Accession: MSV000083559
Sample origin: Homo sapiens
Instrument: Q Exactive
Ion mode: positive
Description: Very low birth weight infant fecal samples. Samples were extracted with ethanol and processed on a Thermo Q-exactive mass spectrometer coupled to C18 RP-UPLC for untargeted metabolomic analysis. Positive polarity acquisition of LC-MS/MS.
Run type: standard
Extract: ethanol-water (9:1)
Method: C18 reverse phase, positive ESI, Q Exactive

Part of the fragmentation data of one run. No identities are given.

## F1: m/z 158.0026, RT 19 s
peak_list <- data.frame(mass_to_charge = c(55.9349, 78.9972, 79.0214, 84.9598, 88.9682, 90.9477, 90.9769, 95.0855, 97.0077, 97.0649, 102.9703, 106.9920, 107.9504, 111.0806, 111.9683, 115.9640, 125.0026, 125.9607, 128.9509, 130.9822, 135.9455, 140.1069, 144.9975, 146.9615, 153.9561),
  intensity = c(12, 8, 32, 25, 3, 4, 3, 4, 34, 9, 5, 54, 4, 5, 9, 5, 100, 3, 17, 5, 8, 4, 4, 9, 5))

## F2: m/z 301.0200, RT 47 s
peak_list <- data.frame(mass_to_charge = c(89.0598, 133.0859, 172.9656, 177.1122, 185.0817, 186.0903, 204.0335, 221.0591, 222.0618, 242.0842, 283.1740),
  intensity = c(46, 27, 3, 11, 10, 29, 3, 100, 14, 4, 16))

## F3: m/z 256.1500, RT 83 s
peak_list <- data.frame(mass_to_charge = c(69.0701, 79.0299, 81.0701, 83.0855, 84.9598, 87.0443, 89.0598, 95.0854, 109.1012, 123.0545, 133.0858, 140.0681, 149.0595, 158.9281, 176.9383, 177.1128, 186.9219, 189.0555, 195.1237, 204.9329, 213.9225, 222.9438, 225.0368, 232.9285, 239.1487, 240.1527, 250.9382, 256.1533),
  intensity = c(5, 3, 4, 5, 24, 4, 56, 4, 4, 7, 41, 100, 8, 18, 8, 4, 4, 4, 4, 18, 8, 5, 4, 47, 42, 7, 16, 4))

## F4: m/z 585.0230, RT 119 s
peak_list <- data.frame(mass_to_charge = c(108.0441, 156.0114, 271.0315, 314.9950, 315.9971),
  intensity = c(4, 62, 88, 100, 9))

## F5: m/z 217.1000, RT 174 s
peak_list <- data.frame(mass_to_charge = c(53.0604, 56.9654, 80.9480, 90.9766, 105.0335, 111.0440, 119.0998, 129.0544, 131.0013, 131.0550, 149.0121, 155.0701, 167.0226, 173.0804, 176.9718, 177.0069, 202.0773, 203.0856),
  intensity = c(4, 6, 42, 7, 18, 8, 5, 7, 22, 5, 83, 23, 18, 30, 6, 33, 7, 100))

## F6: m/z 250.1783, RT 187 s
peak_list <- data.frame(mass_to_charge = c(57.0339, 59.0495, 69.0339, 80.9485, 84.9597, 87.0443, 109.9142, 121.0281, 124.0875, 135.1168, 149.0598, 161.0962, 183.0969, 191.0704, 205.1223, 233.1174, 250.1777),
  intensity = c(2, 16, 2, 3, 3, 2, 2, 3, 3, 2, 53, 9, 2, 2, 54, 59, 100))

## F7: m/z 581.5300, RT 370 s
peak_list <- data.frame(mass_to_charge = c(81.0696, 89.0592, 270.3239, 280.2609, 281.2947, 282.2785, 283.2822, 297.2909, 299.3039, 380.9193, 535.5135, 537.5336),
  intensity = c(4, 4, 4, 33, 35, 100, 6, 6, 26, 3, 6, 8))

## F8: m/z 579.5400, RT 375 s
peak_list <- data.frame(mass_to_charge = c(59.0496, 94.0713, 139.1100, 141.9725, 215.1675, 226.7569, 237.9472, 281.2944, 282.2783, 282.3058, 283.2827, 299.3050, 310.3099, 323.3065, 324.2883, 325.2927, 341.3155, 440.6794, 579.5457),
  intensity = c(6, 3, 4, 4, 5, 4, 4, 30, 100, 5, 19, 8, 6, 36, 69, 17, 7, 4, 23))

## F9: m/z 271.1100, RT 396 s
peak_list <- data.frame(mass_to_charge = c(90.9768, 124.0868, 135.0028, 148.0863, 149.0708, 162.9976, 184.8890, 230.0910, 230.1401, 231.1238),
  intensity = c(12, 6, 34, 11, 4, 24, 6, 5, 100, 51))

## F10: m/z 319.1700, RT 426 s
peak_list <- data.frame(mass_to_charge = c(55.9363, 57.0859, 59.0218, 64.9777, 80.9480, 82.9451, 87.9771, 90.9767, 124.0078, 184.8888, 196.8892, 319.1664),
  intensity = c(2, 2, 2, 8, 4, 30, 3, 4, 2, 17, 2, 100))

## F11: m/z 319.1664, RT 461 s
peak_list <- data.frame(mass_to_charge = c(80.9479, 82.9450, 90.9767, 182.8944, 184.8889, 213.1134, 237.1140, 249.9153, 252.8754, 278.1386, 319.1663),
  intensity = c(1, 2, 5, 2, 14, 2, 1, 1, 1, 1, 100))
